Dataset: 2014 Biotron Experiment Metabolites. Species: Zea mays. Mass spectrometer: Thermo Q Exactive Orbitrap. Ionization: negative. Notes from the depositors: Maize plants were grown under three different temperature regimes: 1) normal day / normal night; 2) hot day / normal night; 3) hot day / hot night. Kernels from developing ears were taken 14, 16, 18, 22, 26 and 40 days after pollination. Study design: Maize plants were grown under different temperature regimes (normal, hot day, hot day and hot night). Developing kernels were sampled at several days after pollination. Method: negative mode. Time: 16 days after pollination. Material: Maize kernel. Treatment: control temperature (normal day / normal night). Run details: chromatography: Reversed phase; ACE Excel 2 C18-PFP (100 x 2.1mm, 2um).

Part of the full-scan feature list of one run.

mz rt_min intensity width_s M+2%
855.2014 0.98 1.9e5 7 -
356.9898 0.98 9.1e4 2 -
549.0834 0.98 8.9e4 4 -
72.9924 0.99 2.4e5 3 -
116.0714 0.99 2.4e5 4 -
478.1377 0.99 1.8e5 9 -
302.0490 0.99 1.7e5 6 -
175.0359 0.99 1.5e5 4 -
441.0717 0.99 2.0e5 4 -
136.0215 0.99 1.2e5 4 -
543.1097 0.99 1.1e5 1 -
885.2276 0.99 4.6e4 4 -
331.9476 0.99 4.3e4 3 -
529.1525 1.00 2.0e5 9 -
795.6960 1.00 1.9e5 1 -
619.1036 1.00 8.4e4 4 -
581.0724 1.00 5.0e4 3 -
288.0335 1.00 4.7e4 3 -
776.6983 1.00 4.6e4 9 -
230.9907 1.00 3.3e5 6 -
385.0979 1.00 1.3e5 3 -
841.2330 1.00 1.1e5 4 -
861.1637 1.00 9.6e4 3 -
88.9875 1.01 4.8e5 4 -
966.7541 1.01 8.7e4 5 -
513.0859 1.02 2.2e5 7 -
267.0357 1.02 1.8e5 12 -
516.1575 1.02 1.3e5 5 -
100.0036 1.02 1.5e5 14 -
856.2051 1.02 1.0e5 3 -
277.0256 1.02 8.1e4 3 -
173.0088 1.03 2.9e5 21 -
780.1873 1.03 4.4e4 4 -
180.9906 1.03 4.4e4 4 -
216.9753 1.03 3.8e4 4 -
133.0459 1.03 2.6e5 4 -
193.0238 1.03 1.2e5 4 -
567.0526 1.03 1.0e5 4 -
319.0067 1.03 9.6e4 4 -
132.9824 1.04 3.1e5 11 -
595.0887 1.04 2.7e5 12 -
393.0440 1.04 2.3e5 9 -
498.1150 1.04 1.6e5 11 -
415.0256 1.04 9.3e4 5 -
797.2164 1.04 7.6e4 3 -
252.9728 1.04 2.7e5 22 -
72.9924 1.04 2.2e5 5 -
117.0079 1.04 1.3e5 7 -
88.0035 1.04 1.1e5 81 -
405.0789 1.04 7.2e4 2 -
612.1773 1.04 4.3e4 4 -
524.1606 1.04 4.3e4 5 -
192.0231 1.05 5.0e5 13 -
111.0085 1.05 1.5e5 7 -
648.1016 1.05 4.1e4 1 -
767.0923 1.05 7.8e4 2 -
78.9584 1.06 9.4e4 3 -
192.9697 1.07 1.1e5 11 -
564.0634 1.07 7.6e4 3 -
370.1354 1.07 2.7e5 9 -
441.0702 1.07 1.4e5 1 -
519.1441 1.07 8.6e4 6 -
136.0215 1.08 1.1e5 7 -
98.9555 1.08 6.7e4 3 -
190.9725 1.08 3.1e5 13 -
123.0087 1.08 1.0e5 2 -
519.0480 1.09 1.9e5 11 -
565.0980 1.09 1.5e5 15 -
751.2119 1.09 1.2e5 7 -
555.1166 1.09 1.0e5 5 -
596.0916 1.09 3.9e4 3 -
347.0017 1.09 1.2e5 12 -
529.0491 1.09 1.0e5 3 -
580.0290 1.09 5.8e4 3 -
559.0818 1.10 1.3e5 9 -
306.9895 1.10 8.4e4 6 -
563.1450 1.10 7.0e4 3 -
195.0328 1.10 5.7e4 4 -
273.0012 1.10 3.9e4 3 -
433.1083 1.10 9.8e4 3 -
305.9946 1.10 6.8e4 5 -
133.0469 1.11 3.2e5 10 -
768.1369 1.11 2.0e5 10 -
637.1830 1.11 1.5e5 10 -
519.0941 1.11 1.4e5 4 -
606.0744 1.11 1.2e5 20 -
134.0195 1.12 2.8e5 4 -
647.0990 1.12 2.4e5 9 -
72.9924 1.12 2.3e5 3 -
664.1597 1.12 1.9e5 10 -
533.0887 1.12 8.7e4 4 -
487.1305 1.12 7.7e4 6 -
78.9581 1.12 7.6e4 2 -
432.1076 1.13 3.4e5 10 -
502.0582 1.13 7.3e4 4 -
181.0124 1.13 2.9e5 18 -
669.0849 1.13 1.3e5 6 -
559.1976 1.13 8.5e4 2 -
122.0247 1.13 8.5e4 2 -
617.0690 1.13 6.5e4 2 -
196.9843 1.14 2.8e5 12 -
161.0061 1.14 1.9e5 13 -
654.1193 1.14 1.0e5 7 -
350.9876 1.14 6.6e4 8 -
340.9887 1.14 5.3e4 3 -
480.0774 1.15 1.3e5 13 -
230.9813 1.15 7.5e4 9 -
439.0042 1.15 2.2e5 6 -
173.0454 1.15 1.6e5 14 -
182.0457 1.15 9.1e4 8 -
144.0302 1.15 7.4e4 3 -
769.1397 1.15 7.0e4 5 -
653.1168 1.16 4.2e5 9 -
509.0904 1.16 7.3e4 2 -
319.0064 1.16 7.2e4 3 -
290.9938 1.16 5.6e4 3 -
277.0255 1.16 5.1e4 5 -
408.9766 1.16 3.9e4 4 -
347.0232 1.16 3.1e5 7 -
322.0440 1.16 2.2e5 13 -
72.9924 1.16 1.7e5 1 -
456.0654 1.16 1.2e5 5 -
675.0961 1.16 9.9e4 4 -
995.2313 1.16 7.2e4 3 -
539.0525 1.16 5.7e4 4 -
454.9760 1.16 5.7e4 2 -
445.0205 1.17 2.6e5 6 -
133.0476 1.17 2.3e5 3 -
320.9543 1.17 2.2e5 9 -
310.9520 1.17 1.8e5 8 -
176.9782 1.17 1.6e5 17 -
536.0400 1.17 6.7e4 9 -
142.9984 1.17 6.7e4 2 -
478.0475 1.17 5.3e4 2 -
310.0490 1.17 4.2e5 19 -
821.1472 1.17 8.5e4 4 -
481.9762 1.18 7.0e4 13 -
362.9654 1.18 6.0e4 4 -
343.0388 1.18 5.3e4 3 -
180.0159 1.18 8.5e4 4 -
222.9102 1.18 4.6e4 7 -
579.0256 1.19 2.3e5 35 -
394.9774 1.19 4.2e4 5 -
549.0529 1.19 3.9e4 4 -
133.0558 1.20 2.7e5 3 -
72.9924 1.20 1.7e5 3 -
202.0050 1.20 9.9e4 16 -
441.0338 1.20 5.9e4 2 -
609.0887 1.20 4.8e4 2 -
467.0027 1.20 4.5e4 5 -
952.1714 1.20 4.5e4 3 -
127.0402 1.20 3.9e4 4 -
118.9984 1.20 2.8e5 11 -
523.0898 1.20 1.2e5 7 -
790.1175 1.20 1.1e5 4 -
585.1279 1.20 7.8e4 9 -
687.1251 1.20 5.9e4 5 -
259.0067 1.20 5.9e4 6 -
558.9971 1.20 5.7e4 10 -
217.0158 1.21 6.2e4 8 -
445.0729 1.21 5.7e4 5 -
369.0049 1.21 4.8e4 4 -
457.1063 1.21 3.9e4 4 -
145.0616 1.21 1.3e5 20 -
608.1750 1.22 4.5e4 3 -
431.1400 1.22 3.1e5 4 -
133.0540 1.22 2.4e5 4 -
356.9686 1.22 6.6e4 12 -
103.0146 1.22 4.1e4 6 -
131.0462 1.22 3.8e4 2 -
75.0080 1.23 4.2e5 3 -
231.0315 1.23 2.3e5 9 -
132.9726 1.23 2.0e5 6 -
589.0772 1.23 1.7e5 13 -
695.1255 1.23 6.9e4 3 -
127.0038 1.23 6.8e4 3 -
78.9584 1.23 6.4e4 8 -
230.0350 1.23 4.5e4 8 -
302.9966 1.23 4.2e4 3 -
167.0460 1.23 3.9e4 12 -
333.0324 1.23 3.8e4 2 -
582.0245 1.23 8.9e4 7 -
260.9649 1.23 5.4e4 11 -
269.0877 1.23 4.9e4 10 -
276.9283 1.23 3.9e4 2 -
154.9960 1.24 1.9e5 19 -
326.9641 1.24 9.5e4 13 -
610.0565 1.24 6.1e4 11 -
103.0033 1.24 2.0e5 15 -
194.9412 1.24 1.1e5 18 -
245.9944 1.24 8.6e4 4 -
342.9363 1.24 7.9e4 8 -
301.0173 1.24 7.1e4 16 -
400.9947 1.24 6.0e4 4 -
744.0781 1.24 4.4e4 1 -
101.0241 1.25 3.8e5 29 -
232.9385 1.25 2.2e5 18 -
624.0344 1.25 4.9e4 6 -
326.9734 1.25 4.3e4 6 -
160.0098 1.25 3.9e4 3 -
187.0356 1.26 2.7e5 13 -
332.0313 1.26 1.4e5 15 -
132.9832 1.26 6.0e4 4 -
310.9990 1.27 3.8e5 15 -
587.0300 1.27 7.9e4 21 -
352.9629 1.27 6.4e4 8 -
604.0063 1.27 3.8e4 2 -
174.9630 1.27 5.6e4 10 -
75.0081 1.28 3.5e5 2 -
266.9734 1.28 6.4e4 14 -
300.9259 1.28 5.3e4 13 -
194.9884 1.28 4.0e4 11 -
133.0308 1.28 2.6e5 5 -
245.0272 1.28 2.5e5 9 -
317.0321 1.28 2.0e5 10 -
448.0037 1.28 8.2e4 21 -
522.0867 1.28 7.3e4 11 -
274.9498 1.28 7.1e4 7 -
232.9831 1.28 6.8e4 9 -
279.0352 1.28 6.1e4 6 -
273.0014 1.28 6.0e4 9 -
110.0245 1.28 5.6e4 40 -
362.9652 1.28 5.4e4 6 -
601.0081 1.28 5.3e4 5 -
346.9926 1.28 5.0e4 7 -
414.9800 1.28 4.6e4 5 -
351.0562 1.29 2.3e5 8 -
353.0104 1.29 2.2e5 7 -
132.9975 1.29 2.2e5 4 -
332.9816 1.29 1.3e5 13 -
127.0037 1.29 5.5e4 3 -
271.9406 1.29 4.3e4 4 -
129.0193 1.29 1.6e5 3 -
218.9818 1.29 1.1e5 9 -
487.0313 1.29 7.5e4 8 -
312.0028 1.29 4.7e4 8 -
373.0381 1.30 1.9e5 6 -
174.0167 1.30 1.9e5 12 -
304.9825 1.30 1.9e5 14 -
238.9949 1.30 7.1e4 6 -
132.9755 1.30 6.2e4 7 -
208.9373 1.30 5.4e4 14 -
142.9984 1.30 4.5e4 8 -
272.9922 1.30 1.3e5 11 -
287.0383 1.30 1.1e5 5 -
219.0141 1.30 1.1e5 17 -
201.0374 1.30 7.1e4 4 -
265.0201 1.31 4.9e5 10 -
75.0081 1.31 2.7e5 1 -
287.0015 1.31 1.8e5 9 -
500.0638 1.31 1.1e5 6 -
604.0703 1.31 1.6e5 11 -
90.0272 1.31 1.2e5 10 -
371.1184 1.31 1.2e5 9 -
294.9831 1.31 8.5e4 7 -
316.0358 1.31 5.5e4 5 -
216.9665 1.32 3.5e5 19 -
294.9736 1.32 8.3e4 8 -
267.0098 1.32 5.8e4 5 -
75.0081 1.33 2.3e5 2 -
521.0418 1.33 1.7e5 5 -
224.9990 1.33 6.2e4 6 -
188.9491 1.33 5.4e4 8 -
442.9768 1.33 5.4e4 5 -
196.9568 1.33 4.9e4 6 -
394.9518 1.33 4.8e4 4 -
543.0235 1.33 3.9e4 4 -
435.0060 1.34 2.4e5 5 -
420.9950 1.34 1.0e5 12 -
127.0036 1.34 5.3e4 1 -
479.0316 1.34 4.9e5 8 -
647.0645 1.34 1.8e5 3 -
147.0298 1.34 1.5e5 21 -
669.0466 1.34 1.1e5 4 -
380.9867 1.34 5.8e4 4 -
422.9531 1.34 5.5e4 5 -
350.9513 1.34 4.5e4 10 -
413.0241 1.35 2.6e5 5 -
412.9984 1.35 2.0e5 5 -
501.0144 1.35 1.2e5 6 -
421.0064 1.35 1.0e5 5 -
452.9863 1.35 6.4e4 3 -
406.9802 1.35 4.8e4 4 -
345.0102 1.35 1.9e5 6 -
629.1002 1.35 9.0e4 5 -
670.0915 1.35 4.9e4 4 -
392.0189 1.36 1.1e5 5 -
474.9679 1.36 4.2e4 6 -
239.0650 1.36 6.9e4 5 -
132.9741 1.37 1.1e5 3 -
797.1855 1.37 6.7e4 7 -
212.9545 1.37 5.4e4 12 -
142.9982 1.37 4.0e4 2 -
158.0458 1.37 3.9e4 15 -
442.0171 1.37 2.7e5 19 -
217.0825 1.37 2.7e5 6 -
133.0502 1.37 1.9e5 8 -
159.0103 1.37 5.4e4 13 -
71.0132 1.38 1.4e5 10 -
238.9571 1.38 8.0e4 16 -
127.0037 1.38 5.7e4 3 -
275.0887 1.39 6.4e4 5 -
222.0802 1.39 5.6e4 6 -
213.0017 1.39 5.0e4 16 -
132.9821 1.39 4.6e4 6 -
142.9983 1.39 4.1e4 2 -
563.1456 1.39 1.5e5 6 -
111.0085 1.39 8.4e4 2 -
166.9961 1.39 6.3e4 10 -
189.0404 1.39 5.5e4 46 -
146.0175 1.39 4.3e4 6 -
607.1730 1.40 1.8e5 6 -
284.9534 1.40 1.5e5 17 -
649.1824 1.40 6.2e4 6 -
352.9412 1.40 4.9e4 13 -
128.9596 1.41 9.1e4 38 -
629.1552 1.41 6.0e4 6 -
290.9711 1.41 1.3e5 17 -
473.1500 1.41 1.1e5 7 -
571.1261 1.41 4.5e4 6 -
587.1449 1.42 2.5e5 7 -
424.9770 1.42 8.1e4 35 -
509.1273 1.42 7.1e4 7 -
187.1084 1.43 3.4e5 7 -
111.0085 1.43 8.8e4 2 -
219.0509 1.43 8.3e4 8 -
255.0960 1.43 6.8e4 6 -
655.1318 1.43 5.9e4 5 -
111.0199 1.44 1.2e5 55 -
462.0803 1.45 9.1e4 8 -
133.0102 1.45 7.3e4 3 -
75.0081 1.45 2.0e5 39 -
171.0300 1.45 4.5e4 6 -
111.0085 1.46 8.7e4 5 -
305.0117 1.46 5.8e4 9 -
127.0038 1.46 4.6e4 11 -
96.0087 1.46 4.8e4 34 -
484.0613 1.47 4.9e4 8 -
630.1115 1.48 6.7e4 9 -
226.9961 1.49 8.6e4 13 -
186.9295 1.49 6.7e4 28 -
278.0012 1.49 6.5e4 10 -
293.9741 1.49 4.9e4 9 -
216.0307 1.49 2.7e5 10 -
122.0247 1.49 1.1e5 14 -
295.0647 1.51 4.8e4 13 -
165.0226 1.51 4.3e4 11 -
284.0181 1.52 5.4e4 9 -
215.0329 1.52 1.4e5 23 -
115.0148 1.52 5.3e4 34 -
293.0491 1.53 7.4e4 22 -
135.0297 1.53 4.5e4 2 -
116.0353 1.54 6.1e4 25 -
217.0295 1.54 5.2e4 21 -
217.0483 1.54 8.6e4 23 -
164.9473 1.55 1.5e5 33 -
135.0296 1.56 4.3e4 4 -
177.0765 1.56 1.1e5 11 -
231.9312 1.57 7.0e4 35 -
198.8941 1.57 4.9e4 24 -
78.9585 1.58 3.9e4 7 -
201.0376 1.59 1.5e5 10 -
116.9284 1.60 1.9e5 72 -
102.9485 1.60 5.2e4 25 -
200.0564 1.60 5.2e4 13 -
154.9281 1.60 3.9e4 22 -
313.1138 1.60 5.6e4 9 -
243.0619 1.61 1.1e5 11 -
111.0085 1.61 7.7e4 6 -
134.0471 1.61 3.3e5 17 -
204.0510 1.62 1.8e5 16 -
158.9784 1.62 1.2e5 30 -
475.1670 1.62 1.1e5 10 -
326.9030 1.62 6.9e4 25 -
186.9647 1.62 4.9e4 35 -
226.0333 1.62 6.1e4 15 -
128.9749 1.62 5.4e4 23 -
269.0252 1.62 5.2e4 9 -
384.0319 1.62 4.2e4 14 -
135.0298 1.62 3.8e4 7 -
248.0397 1.63 5.1e4 7 -
178.9490 1.64 5.3e4 28 -
261.0729 1.64 1.1e5 14 -
249.0552 1.64 5.5e4 9 -
127.0037 1.65 5.2e4 5 -
220.9394 1.66 7.5e4 26 -
440.0363 1.66 6.5e4 13 -
134.0540 1.66 1.0e5 10 -
186.0407 1.66 7.9e4 16 -
445.1564 1.66 6.9e4 7 -
344.0320 1.66 5.0e4 19 -
146.9465 1.66 4.7e4 25 -
386.0168 1.66 4.5e4 14 -
357.1034 1.67 4.0e5 13 -
311.0979 1.67 1.2e5 11 -
305.0695 1.67 1.1e5 19 -
464.0334 1.67 7.1e4 17 -
396.0709 1.67 5.8e4 10 -
326.0423 1.67 5.5e4 13 -
370.0461 1.67 4.8e4 12 -
